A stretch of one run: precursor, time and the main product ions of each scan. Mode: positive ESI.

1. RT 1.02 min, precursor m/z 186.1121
116.909 0.205
123.991 0.327
124.991 0.490
125.988 0.240
133.997 0.228
134.918 0.198
134.994 0.167
136.921 0.234
137.928 0.228
138.917 0.180
144.987 0.541
145.989 0.428
146.984 0.248
151.945 0.234
152.952 0.170
153.958 1.000
154.942 0.167
154.994 0.937
155.954 0.574
155.990 0.977
156.989 0.262
167.939 0.523

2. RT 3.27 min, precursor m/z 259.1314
105.069 0.047
107.087 0.129
109.100 0.082
134.956 0.063
135.115 0.100
145.100 0.055
163.113 0.110
181.122 1.000
182.125 0.131

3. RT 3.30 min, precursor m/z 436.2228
109.062 0.049
240.080 0.069
254.112 0.046
256.131 0.047
257.148 0.046
400.245 0.252
400.289 0.048
401.250 0.069
402.245 0.065
436.221 1.000

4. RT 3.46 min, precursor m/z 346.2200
91.051 0.029
105.068 0.069
111.027 0.041
121.101 0.029
131.090 0.054
139.046 0.046
140.053 0.036
145.100 0.069
149.105 0.030
152.052 0.104
166.065 0.039
173.097 0.027
182.097 0.048
328.208 0.038
344.259 0.026
346.221 1.000

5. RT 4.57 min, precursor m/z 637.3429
205.083 1.000
206.085 0.095
222.084 0.057
245.111 0.076
313.178 0.119
328.227 0.216
329.144 0.055
329.231 0.074
331.189 0.464
332.192 0.126
348.154 0.051
364.156 0.065

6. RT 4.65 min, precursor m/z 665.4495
106.026 0.135
120.041 0.091
121.050 0.126
153.037 0.042
174.092 0.046
230.112 0.047
344.219 1.000
345.222 0.320
347.179 0.086

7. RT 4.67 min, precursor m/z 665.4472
106.025 0.066
121.049 0.127
188.108 0.053
230.115 0.275
231.120 0.050
326.206 0.046
344.220 1.000
345.221 0.264
347.178 0.052

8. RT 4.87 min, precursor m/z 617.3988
103.984 0.122
145.024 0.122
149.092 0.135
165.051 0.069
188.079 0.155
195.095 0.061
205.079 0.084
207.101 0.063
217.081 0.225
235.125 0.082
245.118 0.188
246.157 0.234
291.192 0.089
309.203 0.231
313.176 0.173
314.185 0.080
329.156 0.067
329.227 0.081
331.186 1.000
332.185 0.278
333.203 0.560
334.209 0.221

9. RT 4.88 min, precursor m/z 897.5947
199.066 0.090
211.065 0.352
217.075 0.078
229.075 0.820
235.084 0.096
239.095 0.071
247.085 0.781
248.088 0.099
257.106 0.075
307.157 0.320
325.168 0.945
326.169 0.161
343.179 0.820
344.183 0.124
383.173 0.200
384.174 0.081
479.265 0.247
480.270 0.121
576.365 0.096
611.384 1.000
612.386 0.432
613.378 0.108

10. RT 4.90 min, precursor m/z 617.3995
103.986 0.048
116.991 0.055
145.022 0.109
165.050 0.045
205.085 0.109
205.122 0.045
217.081 0.061
221.114 0.073
245.111 0.043
245.153 0.042
246.159 0.153
291.193 0.043
309.204 0.328
310.204 0.045
313.179 0.051
314.179 0.060
328.231 0.057
331.186 1.000
332.191 0.186
333.201 0.763
334.207 0.069
344.183 0.053

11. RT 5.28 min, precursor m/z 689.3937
189.088 0.125
194.083 0.050
230.126 0.119
247.133 0.060
259.134 0.046
271.131 0.290
272.136 0.083
339.194 0.188
355.188 0.064
357.202 1.000
358.208 0.175
361.173 0.071
362.174 0.082
379.183 0.119
689.395 0.070

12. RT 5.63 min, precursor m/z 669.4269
135.076 0.208
136.085 0.046
151.037 0.097
173.056 0.052
205.085 0.068
206.127 0.428
207.129 0.122
228.108 0.198
231.097 0.050
238.118 0.055
243.092 0.069
245.110 0.060
247.128 0.062
253.158 0.059
333.205 0.181
335.218 1.000
336.221 0.244
339.192 0.210
340.199 0.052
357.201 0.584
358.205 0.125
359.219 0.156

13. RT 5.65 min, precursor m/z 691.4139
121.029 0.060
151.036 0.338
173.017 0.179
191.069 0.057
192.073 0.057
228.106 0.083
231.097 0.065
271.133 0.093
313.179 0.160
339.197 0.075
340.191 0.072
341.181 0.077
355.182 0.079
357.202 1.000
358.205 0.186
359.215 0.122
361.175 0.071
377.208 0.057
379.181 0.314
380.185 0.096
381.205 0.073
401.257 0.061

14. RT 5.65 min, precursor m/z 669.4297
135.079 0.114
137.058 0.068
139.037 0.049
151.035 0.243
191.068 0.059
206.128 0.480
207.132 0.077
231.100 0.056
235.131 0.069
247.127 0.056
271.127 0.103
313.176 0.058
333.204 0.142
335.220 1.000
336.221 0.206
337.108 0.058
338.116 0.056
339.191 0.058
357.204 0.822
358.209 0.236
359.223 0.168
366.237 0.070

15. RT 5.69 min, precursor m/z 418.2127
231.137 0.051
232.138 0.036
261.145 0.082
262.146 0.031
382.235 0.148
383.240 0.056
418.212 1.000

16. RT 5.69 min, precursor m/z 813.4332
231.137 0.041
245.146 0.047
261.144 0.163
382.236 0.391
383.239 0.099
418.212 1.000
419.214 0.292
420.210 0.283

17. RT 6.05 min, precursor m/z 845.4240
247.130 0.078
277.141 0.088
278.142 0.052
398.231 0.216
399.236 0.043
434.207 1.000
435.209 0.232
436.204 0.283
437.210 0.053

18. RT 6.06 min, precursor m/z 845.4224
218.113 0.053
247.129 0.042
277.140 0.079
398.229 0.194
399.233 0.077
434.208 1.000
435.210 0.238
436.204 0.302
437.206 0.043

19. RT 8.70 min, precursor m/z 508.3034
174.092 0.135
186.090 0.090
196.074 0.042
218.079 0.044
240.137 0.041
268.135 0.093
506.332 0.036
508.302 1.000

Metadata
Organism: Cyanobacteria
MS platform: maXis
Study: Cyanobacteria Plate 32 33 34
Repository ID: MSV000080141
